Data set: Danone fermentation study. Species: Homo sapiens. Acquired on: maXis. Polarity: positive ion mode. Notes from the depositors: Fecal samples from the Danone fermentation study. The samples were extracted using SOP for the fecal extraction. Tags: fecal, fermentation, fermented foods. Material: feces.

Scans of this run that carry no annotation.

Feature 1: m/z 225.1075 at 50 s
# m/z, intensità
95.0312, 72
105.0256, 57
121.0987, 94
136.0793, 85
136.9302, 60
137.0205, 91
137.0763, 97
141.9615, 101
157.0000, 72
165.0890, 85
169.0000, 182
170.0592, 79
182.9560, 107
182.9880, 50
184.9548, 97
191.0691, 135
200.9896, 53
206.0145, 82
206.0806, 91
206.9504, 69
209.0481, 79
215.0190, 173
225.1112, 999

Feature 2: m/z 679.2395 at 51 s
# m/z, intensità
123.0409, 20
143.1038, 22
159.0033, 33
164.0673, 20
217.0505, 23
219.0388, 22
255.1184, 21
264.9756, 26
315.1270, 21
323.0743, 21
335.0859, 26
337.1009, 446
338.0768, 20
338.1092, 72
345.0017, 25
354.8381, 32
359.2484, 20
364.9512, 23
365.1358, 999
366.1400, 338
367.1472, 44
391.0696, 25
394.9124, 26
397.8272, 24
431.9840, 26
439.0172, 27
441.9220, 27
461.4881, 35
485.8898, 25
490.8909, 21
501.1180, 22
503.1560, 33
565.0870, 24
568.6111, 23
570.8469, 26
583.1683, 35

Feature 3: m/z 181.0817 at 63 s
# m/z, intensità
95.9704, 145
97.9683, 221
105.0325, 86
109.0371, 140
113.0219, 108
113.9509, 86
123.0374, 145
131.9696, 145
134.9798, 77
137.0616, 122
139.0435, 131
141.9618, 72
150.0619, 77
159.9696, 461
161.9697, 81
171.0858, 122
173.0420, 104
175.0237, 104
175.9880, 81
177.9875, 136
181.0820, 999

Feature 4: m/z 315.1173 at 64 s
# m/z, intensità
105.0321, 107
149.0588, 999
150.0620, 112

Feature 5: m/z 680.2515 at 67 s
# m/z, intensità
123.0448, 21
204.0981, 25
233.0054, 21
235.0620, 23
291.0879, 24
337.1031, 454
338.1065, 110
339.1115, 22
365.0570, 22
365.1364, 999
366.1385, 238
366.9848, 20
367.1483, 36
389.0923, 23
406.9568, 24
461.0488, 22
510.4679, 24
517.5455, 25
573.5649, 21
667.0588, 20

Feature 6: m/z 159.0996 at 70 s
# m/z, intensità
81.0680, 194
87.0818, 89
95.0867, 108
97.0078, 55
97.0621, 218
106.9893, 221
108.9997, 55
113.0592, 80
116.9740, 65
123.0783, 65
130.9634, 68
131.9785, 61
131.9924, 58
141.0630, 52
141.0908, 999
141.9566, 74
145.9383, 61
159.0982, 138

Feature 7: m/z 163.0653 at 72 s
# m/z, intensità
105.0315, 999
121.0849, 66
124.9902, 52
139.0523, 101
140.0508, 104

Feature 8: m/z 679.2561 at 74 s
# m/z, intensità
135.0446, 21
259.9515, 24
282.1651, 26
337.1060, 541
338.1048, 47
339.0984, 28
349.3968, 25
365.1353, 999
366.1386, 246
367.1363, 35
376.1063, 27
392.0910, 22
417.0801, 22
474.6758, 21
590.6548, 24
631.1261, 21

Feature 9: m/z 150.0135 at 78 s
# m/z, intensità
105.0308, 999
105.9605, 64
108.9553, 78
108.9873, 107
116.9680, 92
121.0713, 60
122.0173, 114
131.0792, 82
131.9804, 78
132.0003, 121
150.0137, 103

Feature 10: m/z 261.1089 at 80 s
# m/z, intensità
98.9728, 70
123.0826, 140
151.1090, 82
154.9416, 100
157.0841, 58
174.0365, 104
178.9981, 73
190.9914, 61
199.0699, 49
200.9583, 100
226.1481, 67
259.0223, 49
261.1096, 999

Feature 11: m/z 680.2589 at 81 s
# m/z, intensità
337.0678, 39
337.1028, 547
338.1157, 113
363.2964, 21
365.0730, 57
365.1351, 999
366.1418, 185
367.1442, 39
387.9221, 22
404.2982, 26
415.1045, 23
427.9859, 21
428.0630, 21
431.0217, 23
444.8120, 28
497.5825, 21
539.9139, 26
587.6415, 27
590.6160, 24

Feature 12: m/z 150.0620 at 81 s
# m/z, intensità
77.0357, 143
105.0311, 683
106.0321, 89
122.0193, 312
140.0228, 94
146.9606, 178
150.0618, 999

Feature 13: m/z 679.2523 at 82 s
# m/z, intensità
105.0151, 20
149.0629, 25
232.9290, 22
251.8244, 27
265.0441, 26
306.9281, 24
320.0077, 25
328.1499, 28
337.1046, 896
338.1057, 194
347.1275, 22
347.8281, 26
348.0651, 31
361.9845, 27
365.0779, 53
365.1365, 999
366.1392, 400
367.1391, 81
373.0807, 22
414.9998, 20
422.9292, 20
432.7875, 22
447.4764, 23
503.4585, 26
522.5560, 30
534.3933, 29
545.7106, 27
604.7279, 31
615.0784, 24
637.9836, 22

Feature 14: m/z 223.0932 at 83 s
# m/z, intensità
97.9670, 81
105.0292, 122
145.0965, 81
159.9677, 54
177.9496, 67
182.9581, 91
190.9598, 64
195.9174, 98
197.0102, 91
199.0403, 71
204.0705, 78
207.1362, 88
213.9781, 67
217.0555, 88
219.0538, 64
223.0954, 999

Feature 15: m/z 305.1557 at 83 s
# m/z, intensità
105.0377, 81
113.0657, 87
115.0727, 116
121.0530, 43
133.1018, 84
181.0437, 57
186.9927, 54
207.0500, 76
222.0335, 49
225.1118, 68
227.0573, 70
228.1988, 51
231.0240, 81
233.0753, 60
237.1092, 106
245.0493, 62
257.0974, 76
258.0864, 57
262.8883, 51
264.9022, 60
269.2151, 62
275.0465, 70
275.1158, 84
283.0162, 114
303.0451, 54
305.1552, 999

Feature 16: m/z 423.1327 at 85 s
# m/z, intensità
120.0490, 50
123.0419, 473
127.0424, 58
139.0399, 550
140.0405, 75
147.0457, 89
148.0512, 68
151.0350, 79
152.9961, 89
165.0533, 141
167.0575, 46
179.0419, 48
179.0650, 50
180.9689, 52
207.0629, 91
208.0658, 75
225.1089, 115
269.0714, 70
271.0685, 70
285.0635, 48
287.8883, 44
290.9038, 60
291.0451, 87
291.0848, 999
292.0946, 85
294.0845, 54
295.0735, 60
316.9285, 50
331.2265, 48
340.0703, 50
365.1301, 87
376.0109, 50
378.9416, 64
385.0534, 50
405.1201, 46
408.1888, 46

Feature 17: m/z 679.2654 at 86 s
# m/z, intensità
331.3905, 21
337.0679, 51
337.1060, 344
338.1032, 146
339.1083, 29
350.1038, 21
360.8039, 24
365.0374, 26
365.1347, 999
366.1388, 266
367.1420, 42
381.9391, 26
420.8798, 21

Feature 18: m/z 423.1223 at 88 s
# m/z, intensità
105.0345, 40
123.0422, 416
139.0374, 416
140.0387, 70
147.0421, 46
151.0384, 35
155.0357, 37
161.0605, 42
163.0757, 79
165.0253, 33
165.0537, 109
181.0228, 46
197.0089, 56
199.0064, 40
203.0719, 70
207.0644, 149
207.1043, 40
211.0236, 37
211.0894, 39
215.0171, 75
217.0912, 65
225.1091, 84
241.0640, 51
272.1128, 68
272.8477, 56
273.0734, 37
281.9512, 47
291.0859, 999
292.0734, 37
299.9274, 40
306.0904, 37
320.0664, 33
337.0542, 40
338.1000, 49
359.2086, 40
420.9886, 42

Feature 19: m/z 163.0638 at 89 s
# m/z, intensità
77.0371, 52
78.9971, 118
95.0477, 83
97.9899, 49
105.0333, 999
118.9422, 60
131.0481, 52
134.9459, 46
138.9843, 52
139.0455, 161
139.9778, 127
145.0168, 78
147.0642, 69
148.0501, 66

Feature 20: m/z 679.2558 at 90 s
# m/z, intensità
223.0629, 20
337.1038, 358
338.1101, 125
365.1343, 999
366.1388, 263
367.1362, 26
463.4771, 23

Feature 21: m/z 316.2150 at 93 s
# m/z, intensità
105.0329, 138
106.0366, 21
149.0583, 999
150.0618, 63
216.1202, 22
316.2109, 108

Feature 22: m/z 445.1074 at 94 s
# m/z, intensità
77.0357, 70
105.0417, 125
159.0418, 64
163.0735, 67
170.0215, 104
179.0016, 58
184.0067, 58
188.0475, 131
200.9989, 58
204.0321, 85
212.9792, 76
215.7821, 107
221.0504, 64
223.0987, 67
232.9169, 73
233.0826, 161
258.0712, 67
261.1136, 140
265.1311, 116
267.0374, 85
284.0452, 70
286.9328, 67
318.8680, 79
327.1332, 64
337.1044, 76
340.9099, 61
363.0786, 58
371.0559, 70
389.1813, 52
397.0542, 113
399.0302, 55
402.8099, 55
429.3723, 58
431.0626, 91
443.1548, 64
445.1075, 999

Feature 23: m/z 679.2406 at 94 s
# m/z, intensità
171.0008, 22
240.0605, 24
255.1789, 22
337.1054, 490
338.1089, 114
365.0031, 32
365.0912, 62
365.1357, 999
366.1364, 270
367.1434, 32
492.9618, 22
522.0324, 30
523.9172, 23
590.6020, 28

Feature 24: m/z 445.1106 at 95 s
# m/z, intensità
94.8628, 170
139.0342, 59
149.0586, 120
160.9865, 49
163.0762, 102
177.0095, 52
184.0064, 114
194.0742, 55
203.0187, 80
217.0150, 55
217.0418, 86
233.0513, 77
233.0736, 302
234.0778, 71
235.1059, 55
236.1576, 52
239.0866, 77
265.1467, 65
270.9717, 62
283.0799, 86
294.1012, 55
307.1209, 77
311.0559, 133
313.0555, 59
336.0968, 71
337.0935, 111
388.1656, 77
411.0901, 49
424.9031, 126
439.0750, 52
443.0775, 114
445.1123, 999

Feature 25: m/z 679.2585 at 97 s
# m/z, intensità
203.7944, 29
279.9060, 23
332.2192, 21
333.0561, 21
337.1043, 572
338.1062, 130
339.1101, 22
365.1354, 999
366.1396, 287
367.1357, 35
433.9356, 21
434.2536, 23
442.1060, 28

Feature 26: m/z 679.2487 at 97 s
# m/z, intensità
105.0334, 25
243.1098, 23
301.0674, 20
337.1028, 375
338.1057, 61
365.1377, 999
366.1428, 108
367.1390, 39

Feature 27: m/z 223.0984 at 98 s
# m/z, intensità
85.0266, 391
99.0431, 695
105.0330, 999
108.9874, 500
109.0649, 478
133.0727, 521
144.0057, 804
158.9951, 564
159.9647, 478
161.0095, 500
163.0733, 630
177.9792, 521
182.9540, 500
205.0846, 804

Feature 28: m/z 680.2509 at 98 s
# m/z, intensità
243.0994, 26
329.0440, 24
337.1043, 405
338.1108, 130
339.1048, 33
365.1365, 999
366.1395, 254
366.2233, 34
665.1580, 21

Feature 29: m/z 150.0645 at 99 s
# m/z, intensità
84.9591, 94
103.0543, 77
104.0085, 77
105.0318, 999
106.0356, 102
114.9667, 98
126.0446, 141
128.0256, 115
138.0446, 137
147.0677, 137
150.0624, 756

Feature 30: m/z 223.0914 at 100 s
# m/z, intensità
105.0350, 134
111.9679, 63
118.9232, 49
141.9563, 63
145.0121, 54
149.0972, 54
150.0280, 65
154.9381, 45
155.9742, 51
159.9563, 80
164.9988, 40
169.1126, 47
177.0396, 45
177.9617, 47
181.9345, 47
181.9914, 45
198.1252, 80
203.0641, 76
205.0835, 121
207.1407, 51
215.0251, 47
223.0932, 999

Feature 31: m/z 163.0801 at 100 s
# m/z, intensità
98.9538, 123
105.0315, 999
134.0491, 172
139.9853, 141
142.9991, 307
144.0530, 141
148.0342, 178
148.0534, 159
149.0495, 184
160.0355, 184

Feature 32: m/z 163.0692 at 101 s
# m/z, intensità
105.0326, 999
106.0303, 98
117.0490, 88
122.0645, 114
136.0875, 72
140.0362, 91
151.0641, 85
152.0394, 146

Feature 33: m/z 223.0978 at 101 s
# m/z, intensità
105.0097, 45
137.9632, 59
141.9583, 76
149.0949, 56
153.0525, 71
181.0110, 82
182.8998, 59
215.0185, 68
223.0941, 999

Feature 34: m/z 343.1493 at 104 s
# m/z, intensità
99.0793, 32
105.0328, 363
106.0379, 35
137.1270, 29
144.0931, 29
149.0629, 34
157.0458, 35
163.0739, 999
164.0784, 259
171.0452, 25
181.0505, 52
185.0853, 27
197.0101, 56
209.0229, 30
209.0781, 26
211.0258, 23
216.0315, 22
231.0542, 21
237.0136, 24
248.0795, 22
249.0475, 28
280.8832, 22
283.0220, 24
285.0655, 36
300.0350, 41
325.0996, 41
328.2039, 32
331.1991, 27
332.3654, 36
333.0283, 39
335.0034, 22
341.0008, 22
341.2667, 23

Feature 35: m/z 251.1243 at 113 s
# m/z, intensità
93.0695, 77
109.0992, 59
130.9974, 52
141.0535, 46
160.9610, 57
162.9983, 72
166.0122, 44
167.0164, 49
198.9695, 49
203.0555, 65
204.0611, 93
219.0142, 52
227.0467, 46
231.0517, 65
247.0776, 65
251.1266, 999

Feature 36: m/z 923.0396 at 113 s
# m/z, intensità
175.9878, 52
227.9287, 61
229.9204, 71
232.9208, 69
245.9329, 98
247.9328, 229
248.9155, 43
250.9123, 57
292.9237, 52
299.9299, 57
319.9312, 111
320.9384, 45
321.9292, 212
339.9386, 54
340.9244, 49
341.9353, 106
360.9298, 46
411.9315, 53
431.9460, 112
433.9399, 147
451.9514, 62
453.9470, 170
454.9248, 52
543.9555, 69
545.9523, 95
563.9729, 50
565.9625, 322
566.9672, 117
657.9710, 88
675.9773, 86
677.9763, 727
678.9789, 125
769.9860, 108
789.9902, 999
790.9965, 165
807.9984, 62

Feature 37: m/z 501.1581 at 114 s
# m/z, intensità
137.0562, 170
145.0838, 48
149.0542, 54
154.0609, 46
169.0448, 38
176.9967, 61
185.0785, 44
186.0852, 65
187.0647, 50
217.0555, 81
235.0145, 57
243.0666, 71
265.0177, 40
265.1041, 44
281.1284, 38
315.0358, 71
322.0562, 40
337.0997, 73
338.1189, 38
349.9842, 52
356.9518, 52
365.1369, 50
373.1394, 46
395.0000, 57
416.1302, 137
427.8601, 40
434.0803, 38
446.4825, 69
454.8254, 42
457.1536, 61
461.2637, 38
463.1227, 46
483.1079, 50
483.1953, 46
498.7703, 71
501.1570, 999

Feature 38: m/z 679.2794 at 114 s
# m/z, intensità
243.1000, 24
337.1034, 700
338.1054, 242
349.6942, 22
357.9343, 21
365.1361, 999
366.1407, 368
474.5460, 26
498.1967, 25
547.0052, 21
558.0568, 24
596.7651, 21

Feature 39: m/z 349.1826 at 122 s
# m/z, intensità
105.0294, 9
124.0517, 15
153.0025, 16
161.0589, 14
171.0316, 12
175.0376, 10
185.0341, 13
185.0791, 190
186.0813, 43
187.0867, 8
191.0221, 13
206.0452, 10
206.0699, 12
207.9434, 10
211.0669, 11
215.0661, 18
217.1057, 12
219.0713, 22
233.0076, 18
246.0564, 13
257.9603, 9
268.0677, 10
285.1156, 11
286.1170, 19
287.1033, 22
300.9799, 8
305.0774, 16
311.0315, 11
313.1007, 9
319.0157, 9
319.0410, 29
320.0572, 20
321.1093, 15
329.1133, 11
347.2177, 11
349.1833, 999

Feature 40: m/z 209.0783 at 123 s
# m/z, intensità
95.0865, 54
105.0336, 145
105.0610, 37
106.0374, 45
113.9630, 49
125.0583, 31
131.0490, 31
149.0317, 36
149.0576, 286
150.0663, 37
151.1062, 71
176.1303, 50
177.0486, 36
178.0630, 34
191.1021, 26
194.0194, 37
194.0643, 39
209.0788, 999
